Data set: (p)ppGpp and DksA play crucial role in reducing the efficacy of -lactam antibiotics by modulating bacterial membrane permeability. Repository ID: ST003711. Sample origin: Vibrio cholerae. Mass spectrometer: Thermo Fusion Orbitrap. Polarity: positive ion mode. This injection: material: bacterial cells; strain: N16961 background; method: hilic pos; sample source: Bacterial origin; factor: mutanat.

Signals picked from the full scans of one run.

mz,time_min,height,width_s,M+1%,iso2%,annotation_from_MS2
712.5126,0.99,1.2e6,7,40,10,
547.4721,0.99,1.0e6,7,38,-,
759.4572,0.99,7.7e5,9,42,9,
710.4967,0.99,6.9e5,7,41,-,PG 30:1; C36H69O10P [M+NH4]+
523.4723,0.99,5.6e5,7,37,7,C33H63O4+
719.4858,0.99,3.2e5,9,42,-,
757.4416,0.99,2.7e5,9,45,-,
521.4566,0.99,2.6e5,7,37,-,
695.4861,0.99,1.2e5,7,-,-,
733.4419,0.99,1.0e5,7,44,-,
684.4810,0.99,8.2e4,7,37,-,PG 28:0; C34H67O10P [M+NH4]+
708.4839,0.99,6.8e4,14,-,-,
731.4264,0.99,6.3e4,7,-,-,
724.9661,1.02,1.3e5,7,-,-,
654.3320,1.02,1.0e5,7,-,-,
578.0395,1.02,1.0e5,7,91,-,
483.6463,1.02,9.2e4,7,-,-,
866.5556,1.02,7.0e4,7,104,-,
543.3427,1.05,6.4e5,5,33,-,
315.2531,1.05,4.9e5,7,-,-,Dibutyl sebacate; C18H34O4 [M+H]+
540.5349,1.05,3.2e5,9,42,-,C34H70NO3+
431.1786,1.05,1.8e5,7,-,-,
332.2795,1.05,1.3e5,7,-,-,
568.5662,1.05,8.7e4,7,-,-,
583.3771,1.05,8.6e4,9,-,-,
502.3162,1.08,2.2e6,7,32,-,C29H44NO6+
523.2455,1.08,1.1e6,5,33,-,
485.2897,1.08,6.7e5,7,35,-,C29H41O6+
512.5037,1.08,6.0e5,7,35,-,C32H66NO3+
392.2548,1.08,3.5e5,7,-,-,
484.4724,1.08,2.6e5,7,-,-,
409.2808,1.08,2.6e5,7,-,-,
427.2467,1.08,2.3e5,7,-,-,
395.3663,1.08,2.3e5,5,-,-,
391.2225,1.08,2.2e5,7,-,-,
456.4413,1.08,1.7e5,7,-,-,
539.2403,1.08,1.5e5,5,-,-,
308.2948,1.08,1.5e5,7,-,-,
393.1872,1.08,1.5e5,5,-,-,
408.3679,1.08,1.3e5,5,-,-,
393.3827,1.08,1.3e5,5,-,-,
407.3014,1.08,1.0e5,7,-,-,
477.3433,1.08,9.4e4,5,-,-,
540.0284,1.08,7.8e4,9,85,-,
429.2436,1.08,7.6e4,5,-,-,
441.7883,1.08,7.4e4,7,47,-,
364.3418,1.08,6.2e4,9,-,-,
393.7464,1.08,5.6e4,7,-,-,
393.2861,1.11,1.4e8,7,22,2,
376.2598,1.11,2.7e7,7,24,3,C21H34N3O3+
768.5382,1.11,2.1e7,7,48,12,
414.2155,1.11,5.9e6,9,-,-,
789.4671,1.11,2.7e6,7,44,11,
846.4418,1.11,2.7e6,5,48,-,
867.3711,1.11,2.6e6,5,55,18,
434.3126,1.11,2.1e6,7,24,2,C23H40N5O3+
751.5114,1.11,2.0e6,7,45,11,
421.3172,1.11,9.1e5,9,24,4,
437.1935,1.11,6.2e5,5,22,-,
828.4193,1.11,5.9e5,5,47,-,
398.2413,1.11,3.4e5,7,18,-,
540.4469,1.11,3.1e5,7,-,-,
424.3636,1.11,2.6e5,7,-,-,
584.4733,1.11,2.6e5,5,-,-,
468.3897,1.11,2.5e5,11,25,-,
496.4207,1.11,2.5e5,7,24,-,
512.4156,1.11,2.4e5,11,37,-,
773.4934,1.11,2.4e5,7,-,-,
628.4993,1.11,2.3e5,5,-,-,
452.3945,1.11,2.0e5,7,-,-,
672.5255,1.11,1.8e5,5,-,-,
518.3112,1.11,1.8e5,7,-,-,
809.5644,1.11,1.7e5,7,-,-,
380.3368,1.11,1.4e5,7,-,-,
499.2688,1.11,1.1e5,7,-,-,
353.1962,1.11,1.0e5,9,-,-,
445.2927,1.11,9.7e4,7,-,-,
501.2850,1.11,9.5e4,7,-,-,
445.6361,1.11,8.6e4,9,94,-,
291.1937,1.11,8.2e4,7,-,-,
392.8304,1.11,7.7e4,7,-,-,
336.3106,1.11,7.4e4,9,-,-,
489.3183,1.11,7.3e4,12,-,-,
555.2353,1.11,6.9e4,9,39,-,
796.5693,1.11,6.4e4,7,44,-,
306.2791,1.11,6.2e4,7,-,-,
458.3479,1.11,5.8e4,7,-,-,
432.2383,1.14,3.5e7,7,26,3,
415.2117,1.14,2.0e7,7,28,4,
453.1676,1.14,1.5e7,9,26,6,
473.2647,1.14,5.4e6,9,28,4,
460.2693,1.14,1.4e6,9,29,4,C26H38NO6+
119.0856,1.14,5.1e5,7,-,-,
281.1384,1.14,4.6e5,7,18,-,C15H21O5+
449.3487,1.14,3.9e5,9,24,-,
556.4418,1.14,2.5e5,7,-,-,
295.1176,1.14,2.3e5,7,-,-,
397.2006,1.14,2.3e5,7,28,-,
517.2794,1.14,1.8e5,7,-,-,
135.0805,1.14,1.6e5,7,-,-,
688.5203,1.14,1.4e5,5,-,-,
599.3903,1.14,1.1e5,9,-,-,
667.9503,1.14,1.1e5,9,91,-,
488.3008,1.14,9.3e4,7,-,-,
732.5466,1.14,7.6e4,7,-,-,
534.3062,1.14,5.9e4,9,-,-,
344.3158,1.14,5.7e4,7,-,-,
571.4287,1.14,5.3e4,7,-,-,
526.3612,1.17,2.7e5,9,69,-,
272.2584,1.17,1.5e5,7,-,-,
448.2330,1.19,1.1e5,7,-,-,
311.2581,1.19,8.6e4,5,-,-,
429.1908,1.19,7.4e4,7,-,-,
469.1625,1.19,6.7e4,7,-,-,
533.2744,1.19,5.6e4,9,-,-,
548.3742,1.19,5.4e4,11,62,-,
681.4948,1.19,4.8e4,7,100,-,
703.5075,1.19,4.7e4,7,76,-,
384.7722,1.22,9.1e5,7,42,-,
483.2717,1.22,2.2e5,7,24,-,C22H43O9P [M+H]+
467.2768,1.22,2.1e5,7,22,-,
465.2613,1.22,1.2e5,7,-,-,
447.2012,1.22,1.0e5,9,-,-,
483.3064,1.22,6.6e4,7,-,-,
485.1572,1.22,5.4e4,9,28,-,
316.2119,1.25,8.2e5,7,19,-,C16H30NO5+
501.3534,1.25,1.9e5,7,-,-,
112.8958,1.25,1.4e5,12,-,-,
406.7853,1.25,8.4e4,9,47,-,
744.5535,1.28,4.8e5,5,46,8,
730.5379,1.28,2.4e5,7,42,-,PE 35:2; C40H76NO8P [M+H]+
499.3378,1.28,7.7e4,7,-,-,
529.3847,1.28,6.2e4,9,-,-,
748.5126,1.28,5.6e4,9,-,-,
690.5069,1.31,1.1e7,9,39,9,
716.5226,1.31,6.3e6,7,43,10,PE 34:2; C39H74NO8P [M+H]+
688.4915,1.31,5.6e6,7,42,-,
728.4627,1.31,4.2e5,7,43,8,
726.4468,1.31,2.4e5,7,41,-,
533.3070,1.31,5.3e4,7,-,-,
702.5067,1.31,5.0e4,7,-,-,
704.5232,1.31,4.9e4,7,-,-,
290.2691,1.34,2.4e6,5,16,-,C16H36NO3+
662.4756,1.34,1.4e6,7,38,-,
485.3586,1.34,1.2e6,7,27,4,C26H49N2O6+
243.1830,1.34,9.2e5,9,28,-,
664.4917,1.34,7.2e5,7,41,-,
660.4598,1.34,2.1e5,7,-,-,PE 30:2; C35H66NO8P [M+H]+
521.3353,1.34,1.5e5,9,27,27,
272.2585,1.34,1.0e5,9,-,-,
706.5020,1.34,9.7e4,7,39,-,
585.3746,1.34,8.7e4,7,27,-,
634.4442,1.34,8.7e4,5,-,-,
328.2596,1.34,8.5e4,5,-,-,
288.2898,1.34,7.0e4,7,-,-,
598.3740,1.34,6.4e4,5,-,-,
700.4312,1.34,5.6e4,9,-,-,
300.2897,1.34,5.0e4,7,-,-,
732.5173,1.34,4.9e4,7,-,-,
274.2742,1.37,8.7e6,7,17,1,
302.3055,1.37,3.1e6,5,19,41,
330.3368,1.37,1.9e6,5,21,16,C20H44NO2+
452.2774,1.37,1.5e6,5,22,-,LPE 16:1; C21H42NO7P [M+H]+
454.2930,1.37,1.5e6,5,23,-,
480.3086,1.37,9.4e5,5,25,-,LPE 18:1; C23H46NO7P [M+H]+
318.3004,1.37,7.1e5,7,19,-,
358.3680,1.37,6.6e5,7,21,-,C22H48NO2+
356.3524,1.37,4.1e5,7,22,-,
304.2483,1.37,3.0e5,11,-,-,
346.3316,1.37,2.3e5,9,-,-,
306.2639,1.37,1.8e5,5,19,-,
399.3583,1.37,1.7e5,7,-,-,
364.2612,1.37,1.3e5,5,-,-,
374.3630,1.37,1.3e5,5,-,-,
335.2541,1.37,1.2e5,5,-,-,
426.2616,1.37,1.0e5,5,-,-,
346.2225,1.37,9.7e4,7,18,-,
581.2397,1.37,9.5e4,5,-,-,
490.2331,1.37,9.1e4,7,-,-,
288.2534,1.37,6.5e4,9,-,-,
432.2804,1.37,6.3e4,7,-,-,
388.2542,1.37,5.5e4,7,-,-,
476.3067,1.37,5.1e4,7,-,-,
242.2843,1.37,4.9e4,7,-,-,
504.3480,1.37,4.7e4,7,-,-,
492.2488,1.40,8.8e4,7,-,-,
518.2645,1.40,4.9e4,7,-,-,
340.2597,1.43,1.6e6,16,20,2,C18H34N3O3+
140.0020,1.43,7.1e4,23,-,-,
624.4807,1.43,6.3e4,7,33,-,
227.1755,1.46,1.4e6,14,13,1,C12H23N2O2+
453.3437,1.46,1.0e6,14,26,3,C24H45N4O4+
285.2286,1.46,6.1e5,11,14,-,
378.2154,1.46,4.0e5,12,18,7,
566.4276,1.46,3.8e5,11,34,5,
265.1313,1.46,3.5e5,12,13,7,
398.3126,1.46,3.3e5,11,19,-,
491.2994,1.46,3.1e5,12,24,6,
511.3967,1.46,1.5e5,11,27,-,C26H51N6O4+
470.3701,1.46,1.1e5,16,27,-,
